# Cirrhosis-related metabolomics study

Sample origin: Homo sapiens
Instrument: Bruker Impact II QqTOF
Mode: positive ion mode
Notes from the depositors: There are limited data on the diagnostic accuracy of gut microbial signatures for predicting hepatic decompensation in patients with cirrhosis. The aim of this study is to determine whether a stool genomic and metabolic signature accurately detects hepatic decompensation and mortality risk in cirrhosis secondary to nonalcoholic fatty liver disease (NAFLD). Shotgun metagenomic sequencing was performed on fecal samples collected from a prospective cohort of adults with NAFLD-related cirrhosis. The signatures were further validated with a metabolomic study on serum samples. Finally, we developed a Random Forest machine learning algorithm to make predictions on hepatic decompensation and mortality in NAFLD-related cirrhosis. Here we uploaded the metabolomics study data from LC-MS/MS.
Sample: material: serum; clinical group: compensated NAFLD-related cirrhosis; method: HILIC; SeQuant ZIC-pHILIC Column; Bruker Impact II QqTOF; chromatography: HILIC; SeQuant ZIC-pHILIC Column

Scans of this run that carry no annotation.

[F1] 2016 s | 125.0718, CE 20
<peak_mz>125.0703</peak_mz>
<h>1000</h>

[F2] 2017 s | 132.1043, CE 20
<peak_mz>86.0962</peak_mz>
<h>1000</h>

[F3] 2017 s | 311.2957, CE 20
<peak_mz>91.0540</peak_mz>
<h>1000</h>

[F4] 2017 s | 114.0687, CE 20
<peak_mz>70.0648 114.0656</peak_mz>
<h>1000 981</h>

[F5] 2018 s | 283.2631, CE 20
<peak_mz>73.0279</peak_mz>
<h>1000</h>

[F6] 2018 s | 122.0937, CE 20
<peak_mz>80.0499 122.0961</peak_mz>
<h>354 1000</h>

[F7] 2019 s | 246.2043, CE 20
<peak_mz>246.2051</peak_mz>
<h>1000</h>

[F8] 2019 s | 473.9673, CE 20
<peak_mz>114.0662 464.9546</peak_mz>
<h>1000 856</h>

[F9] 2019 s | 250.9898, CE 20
<peak_mz>196.9653 223.9758 241.9854 250.9872</peak_mz>
<h>747 934 1000 547</h>

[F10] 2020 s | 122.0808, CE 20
<peak_mz>84.0440</peak_mz>
<h>1000</h>

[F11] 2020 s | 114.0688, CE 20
<peak_mz>70.0646 114.0671</peak_mz>
<h>1000 693</h>

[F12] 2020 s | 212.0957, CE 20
<peak_mz>212.0933</peak_mz>
<h>1000</h>

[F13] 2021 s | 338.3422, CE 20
<peak_mz>90.0548 338.3405</peak_mz>
<h>1000 656</h>

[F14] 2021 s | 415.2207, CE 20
<peak_mz>119.0854 135.0801</peak_mz>
<h>1000 263</h>

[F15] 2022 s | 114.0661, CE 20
<peak_mz>70.0653 114.0665</peak_mz>
<h>1000 994</h>

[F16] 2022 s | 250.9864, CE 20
<peak_mz>196.9643 223.9757 241.9862 250.9889</peak_mz>
<h>535 979 1000 682</h>

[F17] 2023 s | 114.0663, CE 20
<peak_mz>70.0649 114.0675</peak_mz>
<h>923 1000</h>

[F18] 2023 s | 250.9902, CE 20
<peak_mz>196.9650 223.9757 241.9870 250.9876</peak_mz>
<h>672 1000 857 718</h>

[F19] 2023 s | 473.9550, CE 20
<peak_mz>464.9591 473.9577</peak_mz>
<h>1000 915</h>

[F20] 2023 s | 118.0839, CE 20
<peak_mz>72.0809</peak_mz>
<h>1000</h>

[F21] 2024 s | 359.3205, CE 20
<peak_mz>163.0747</peak_mz>
<h>1000</h>

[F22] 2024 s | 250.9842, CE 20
<peak_mz>196.9646 223.9760 241.9867 250.9866</peak_mz>
<h>575 1000 916 379</h>

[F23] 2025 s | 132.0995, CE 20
<peak_mz>86.0961</peak_mz>
<h>1000</h>

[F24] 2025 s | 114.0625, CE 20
<peak_mz>70.0650 114.0663</peak_mz>
<h>1000 960</h>

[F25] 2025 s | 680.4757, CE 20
<peak_mz>607.3902 608.3952 663.4517 664.4583 665.4640</peak_mz>
<h>190 91 1000 493 105</h>

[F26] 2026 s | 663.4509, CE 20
<peak_mz>663.4605</peak_mz>
<h>1000</h>

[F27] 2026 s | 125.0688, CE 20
<peak_mz>84.0449 125.0701</peak_mz>
<h>485 1000</h>

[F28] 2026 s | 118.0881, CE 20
<peak_mz>72.0808</peak_mz>
<h>1000</h>

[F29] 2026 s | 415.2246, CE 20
<peak_mz>119.0857 135.0785</peak_mz>
<h>1000 270</h>

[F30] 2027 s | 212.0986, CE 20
<peak_mz>212.0953</peak_mz>
<h>1000</h>

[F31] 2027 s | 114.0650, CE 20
<peak_mz>70.0648 114.0660</peak_mz>
<h>1000 686</h>

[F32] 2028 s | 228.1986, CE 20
<peak_mz>67.0540 81.0694 83.0858 95.0859</peak_mz>
<h>445 371 363 1000</h>

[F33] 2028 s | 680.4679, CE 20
<peak_mz>607.3944 663.4540 664.4584 665.4611</peak_mz>
<h>160 1000 368 123</h>

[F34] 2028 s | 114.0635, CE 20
<peak_mz>70.0651 114.0659</peak_mz>
<h>1000 911</h>

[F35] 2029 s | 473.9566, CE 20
<peak_mz>464.9561 473.9586</peak_mz>
<h>804 1000</h>

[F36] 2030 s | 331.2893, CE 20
<peak_mz>91.0542 149.0234</peak_mz>
<h>1000 464</h>

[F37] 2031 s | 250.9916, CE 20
<peak_mz>196.9651 223.9754 241.9876</peak_mz>
<h>719 1000 825</h>

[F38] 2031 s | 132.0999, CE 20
<peak_mz>86.0964 89.0703</peak_mz>
<h>1000 182</h>

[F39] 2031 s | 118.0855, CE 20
<peak_mz>70.0653 72.0806</peak_mz>
<h>121 1000</h>

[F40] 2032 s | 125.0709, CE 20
<peak_mz>84.0446 125.0706</peak_mz>
<h>664 1000</h>

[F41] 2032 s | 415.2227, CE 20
<peak_mz>119.0857 135.0799</peak_mz>
<h>1000 252</h>

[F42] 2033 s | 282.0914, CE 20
<peak_mz>73.0281</peak_mz>
<h>1000</h>

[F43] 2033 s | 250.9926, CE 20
<peak_mz>196.9658 223.9755 241.9869</peak_mz>
<h>649 1000 896</h>

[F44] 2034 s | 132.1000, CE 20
<peak_mz>86.0959</peak_mz>
<h>1000</h>

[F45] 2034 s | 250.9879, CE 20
<peak_mz>196.9651 223.9754 241.9869 250.9887</peak_mz>
<h>574 1000 947 407</h>

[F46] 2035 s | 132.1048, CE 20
<peak_mz>86.0962</peak_mz>
<h>1000</h>

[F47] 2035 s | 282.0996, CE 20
<peak_mz>73.0287 282.1007</peak_mz>
<h>1000 824</h>

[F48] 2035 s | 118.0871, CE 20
<peak_mz>72.0808</peak_mz>
<h>1000</h>

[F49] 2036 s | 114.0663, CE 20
<peak_mz>70.0655 114.0660</peak_mz>
<h>1000 740</h>

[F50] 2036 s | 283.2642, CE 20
<peak_mz>73.0279</peak_mz>
<h>1000</h>

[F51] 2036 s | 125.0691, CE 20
<peak_mz>84.0444 125.0703</peak_mz>
<h>673 1000</h>

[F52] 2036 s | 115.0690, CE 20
<peak_mz>70.0646 72.0804</peak_mz>
<h>606 1000</h>

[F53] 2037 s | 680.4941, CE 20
<peak_mz>607.3889 608.3948 663.4536 664.4556 665.4584</peak_mz>
<h>204 122 1000 532 99</h>

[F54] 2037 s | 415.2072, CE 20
<peak_mz>119.0855</peak_mz>
<h>1000</h>

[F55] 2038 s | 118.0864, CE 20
<peak_mz>72.0805</peak_mz>
<h>1000</h>

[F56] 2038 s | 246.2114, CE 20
<peak_mz>246.2051</peak_mz>
<h>1000</h>

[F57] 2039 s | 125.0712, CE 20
<peak_mz>125.0707</peak_mz>
<h>1000</h>

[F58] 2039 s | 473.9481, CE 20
<peak_mz>464.9571</peak_mz>
<h>1000</h>

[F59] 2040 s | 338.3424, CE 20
<peak_mz>90.0538 338.3381</peak_mz>
<h>1000 671</h>

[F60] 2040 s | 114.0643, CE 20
<peak_mz>70.0649 114.0656</peak_mz>
<h>566 1000</h>
